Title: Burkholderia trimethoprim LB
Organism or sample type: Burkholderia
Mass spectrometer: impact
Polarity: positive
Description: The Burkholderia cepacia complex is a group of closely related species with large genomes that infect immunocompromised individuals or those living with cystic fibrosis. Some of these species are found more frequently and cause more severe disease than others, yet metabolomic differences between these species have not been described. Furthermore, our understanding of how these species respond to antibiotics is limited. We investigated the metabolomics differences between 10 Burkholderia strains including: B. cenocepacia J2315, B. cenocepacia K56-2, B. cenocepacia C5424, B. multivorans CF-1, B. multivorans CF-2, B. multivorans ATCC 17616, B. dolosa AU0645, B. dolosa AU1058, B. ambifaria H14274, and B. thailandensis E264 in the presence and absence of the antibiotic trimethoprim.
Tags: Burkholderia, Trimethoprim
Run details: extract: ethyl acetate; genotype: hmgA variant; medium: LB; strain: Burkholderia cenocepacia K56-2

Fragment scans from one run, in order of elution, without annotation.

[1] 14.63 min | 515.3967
112.0279; I=243
131.0013; I=122
223.0493; I=183
231.1428; I=366
295.1949; I=188
350.2576; I=999
350.7593; I=410
351.2617; I=110
387.2417; I=155
515.3961; I=330

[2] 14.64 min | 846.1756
350.2579; I=999
350.7596; I=445
351.2610; I=112
351.7619; I=21
352.2546; I=28
359.2626; I=21
515.3963; I=369
515.8981; I=231
516.3993; I=77
680.5361; I=21

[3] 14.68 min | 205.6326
82.9803; I=166
95.0858; I=89
98.9753; I=119
112.9904; I=165
131.0013; I=999
132.0049; I=53
149.0119; I=164

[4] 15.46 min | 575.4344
232.0630; I=63
307.1939; I=999
308.1983; I=150
325.2050; I=672
326.2086; I=147
343.2158; I=219
367.2812; I=52
575.4359; I=238

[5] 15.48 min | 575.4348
307.1945; I=999
308.1987; I=187
325.2059; I=773
326.2088; I=108
343.2153; I=233
344.2191; I=45
367.2826; I=39
575.4351; I=197

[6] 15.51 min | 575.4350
307.1942; I=999
308.1988; I=160
325.2053; I=807
326.2078; I=139
343.2156; I=226
344.2179; I=29
575.4351; I=219

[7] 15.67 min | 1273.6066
581.2433; I=140
582.2465; I=41
637.3057; I=999
638.3093; I=347
639.3124; I=65
640.3151; I=10
1273.6051; I=375

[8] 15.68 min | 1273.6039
581.2427; I=140
582.2465; I=40
637.3057; I=999
637.6352; I=11
638.3087; I=355
639.3120; I=67
1273.6039; I=308

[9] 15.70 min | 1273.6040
581.2434; I=190
582.2465; I=55
637.3060; I=999
637.6390; I=13
638.3095; I=430
639.3123; I=91
640.3152; I=11
1273.6045; I=291

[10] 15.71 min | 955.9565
393.0870; I=11
525.1811; I=24
581.2432; I=305
582.2462; I=100
583.2488; I=18
637.3052; I=999
638.3088; I=356
639.3124; I=76
640.3157; I=11

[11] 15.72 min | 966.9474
581.2429; I=296
582.2469; I=92
637.3052; I=999
638.3089; I=343
639.3120; I=55
654.3312; I=55
659.2880; I=756
660.2900; I=274
661.2928; I=52
966.9464; I=720

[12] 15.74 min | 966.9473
581.2437; I=326
582.2463; I=108
637.3057; I=999
638.3089; I=375
639.3104; I=84
654.3293; I=36
659.2869; I=784
660.2903; I=267
661.2953; I=70
966.9465; I=755

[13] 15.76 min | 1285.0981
637.3054; I=999
638.3085; I=350
659.2879; I=712
660.2895; I=247
966.4437; I=104
966.9481; I=132
1273.6042; I=385
1274.6057; I=257
1275.6080; I=95
1285.0908; I=327

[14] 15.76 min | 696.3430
147.1167; I=112
337.0242; I=214
393.0866; I=308
525.1793; I=244
581.2425; I=511
582.2466; I=137
637.3060; I=999
638.3087; I=355
659.2873; I=360
665.2825; I=96

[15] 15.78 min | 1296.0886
637.3064; I=70
659.2872; I=999
660.2909; I=360
977.4351; I=162
977.9365; I=168
978.4382; I=116
1293.0802; I=128
1293.5829; I=145
1294.0881; I=87
1296.0857; I=327

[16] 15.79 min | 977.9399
637.3045; I=93
638.3084; I=37
659.2870; I=999
660.2905; I=359
661.2933; I=72
974.4290; I=56
974.9315; I=118
975.4318; I=89
975.9412; I=47
977.9373; I=752

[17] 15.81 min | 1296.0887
659.2867; I=999
660.2910; I=351
661.2935; I=72
977.4363; I=176
977.9385; I=209
978.4393; I=116
1293.0809; I=121
1293.5842; I=130
1294.0854; I=78
1296.0880; I=366

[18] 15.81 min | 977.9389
637.3065; I=92
638.3091; I=27
659.2870; I=999
660.2909; I=341
661.2935; I=79
974.4259; I=41
974.9316; I=103
975.4354; I=72
975.9366; I=38
977.9368; I=775

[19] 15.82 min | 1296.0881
659.2867; I=999
660.2898; I=323
661.2934; I=78
977.4363; I=184
977.9373; I=201
978.4397; I=121
1293.0789; I=93
1293.5835; I=116
1294.0901; I=82
1296.0864; I=392

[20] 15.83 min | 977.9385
637.3066; I=71
659.2869; I=999
660.2913; I=379
661.2941; I=67
931.4913; I=30
974.4269; I=52
974.9327; I=98
975.4338; I=81
975.9418; I=62
977.9375; I=896

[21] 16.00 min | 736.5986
245.1581; I=251
378.2890; I=546
378.7918; I=216
379.2914; I=71
381.2974; I=999
382.3003; I=196
557.4439; I=337
557.9451; I=242
558.4438; I=115
558.9467; I=54

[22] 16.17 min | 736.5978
245.1584; I=69
378.2889; I=671
378.7910; I=321
379.2924; I=89
381.2972; I=999
382.3005; I=188
557.4424; I=298
557.9442; I=229
558.4454; I=89
558.9469; I=21

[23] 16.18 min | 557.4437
112.0276; I=217
223.0485; I=234
245.1581; I=711
254.1637; I=114
323.2257; I=236
341.2358; I=184
378.2885; I=999
378.7900; I=464
415.2729; I=215
557.4421; I=862

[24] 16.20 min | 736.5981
245.1587; I=63
378.2886; I=686
378.7904; I=312
379.2924; I=96
381.2972; I=999
382.3007; I=191
557.4423; I=336
557.9434; I=234
558.4453; I=89
558.9482; I=24

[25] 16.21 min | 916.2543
378.2888; I=999
378.7906; I=435
379.2916; I=118
379.7924; I=26
557.4426; I=388
557.9442; I=286
558.4462; I=106
558.9484; I=35
736.5978; I=35
737.0982; I=32

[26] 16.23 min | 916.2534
378.2887; I=999
378.7908; I=459
379.2919; I=138
379.7947; I=25
557.4430; I=410
557.9443; I=279
558.4459; I=109
558.9476; I=31
736.5972; I=37
737.0980; I=34

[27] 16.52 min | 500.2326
171.0301; I=41
199.0244; I=339
211.9956; I=156
213.0003; I=37
227.0189; I=265
228.0240; I=49
245.9844; I=84
261.0066; I=999
262.0093; I=124
263.0026; I=93

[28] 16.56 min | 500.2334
199.0251; I=999
200.0274; I=116
211.9962; I=483
213.0029; I=171
214.0109; I=115
227.0200; I=719
228.0236; I=92
245.9844; I=396
261.0078; I=885
262.0102; I=99

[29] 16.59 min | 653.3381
126.0306; I=47
161.0359; I=80
244.0792; I=129
281.1312; I=49
311.1395; I=63
353.1852; I=51
367.2042; I=158
447.1705; I=47
597.2729; I=88
653.3358; I=999

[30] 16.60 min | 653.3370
161.0358; I=51
227.0818; I=41
244.0783; I=75
281.1306; I=47
311.1414; I=63
337.1906; I=46
353.1872; I=55
367.2027; I=127
597.2718; I=77
653.3355; I=999

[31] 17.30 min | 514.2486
199.0248; I=281
200.0269; I=36
211.9958; I=121
213.0026; I=35
214.0113; I=34
227.0195; I=228
245.9835; I=122
261.0074; I=999
262.0102; I=113
263.0036; I=91

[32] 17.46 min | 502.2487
199.0244; I=340
211.9957; I=160
213.0020; I=69
214.0108; I=72
227.0185; I=234
245.9840; I=114
261.0070; I=999
262.0102; I=140
263.0028; I=86
502.2489; I=42

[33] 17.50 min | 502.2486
199.0243; I=433
200.0276; I=46
211.9959; I=218
213.0025; I=62
214.0112; I=49
227.0190; I=318
245.9834; I=148
261.0068; I=999
262.0098; I=131
263.0030; I=75

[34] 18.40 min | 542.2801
199.0249; I=240
211.9956; I=87
213.0016; I=55
227.0194; I=205
245.9854; I=96
261.0070; I=999
262.0096; I=110
263.0042; I=84
542.2783; I=58

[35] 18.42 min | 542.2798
199.0243; I=383
200.0280; I=41
211.9964; I=140
213.0025; I=69
214.0124; I=49
227.0192; I=318
245.9842; I=134
261.0073; I=999
262.0101; I=118
263.0036; I=104

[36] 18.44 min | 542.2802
199.0243; I=374
211.9955; I=152
213.0027; I=52
214.0122; I=39
227.0198; I=281
245.9841; I=115
261.0071; I=999
262.0097; I=115
263.0037; I=86
542.2796; I=40

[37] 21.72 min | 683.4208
373.2819; I=39
683.4201; I=999

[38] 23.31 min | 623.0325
331.9554; I=287
393.9706; I=315
455.9858; I=264
475.9903; I=336
477.9897; I=271
540.0081; I=713
623.0315; I=999

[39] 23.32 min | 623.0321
331.9530; I=294
393.9718; I=438
455.9876; I=247
477.9911; I=658
540.0060; I=755
558.0156; I=267
623.0314; I=999

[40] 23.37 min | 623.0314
331.9532; I=294
393.9705; I=357
413.9780; I=314
415.9714; I=305
455.9897; I=320
475.9953; I=493
477.9894; I=600
540.0066; I=855
558.0169; I=321
623.0324; I=999

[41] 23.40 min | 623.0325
331.9536; I=311
393.9697; I=408
455.9838; I=361
477.9888; I=451
540.0032; I=835
558.0130; I=322
623.0320; I=999

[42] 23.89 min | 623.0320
393.9669; I=287
455.9901; I=239
475.9955; I=226
477.9897; I=295
540.0073; I=783
623.0316; I=999

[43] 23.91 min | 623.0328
393.9703; I=443
475.9955; I=303
477.9888; I=337
540.0049; I=806
623.0303; I=999

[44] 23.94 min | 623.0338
393.9704; I=469
455.9881; I=327
477.9878; I=544
540.0069; I=990
558.0167; I=316
623.0303; I=999
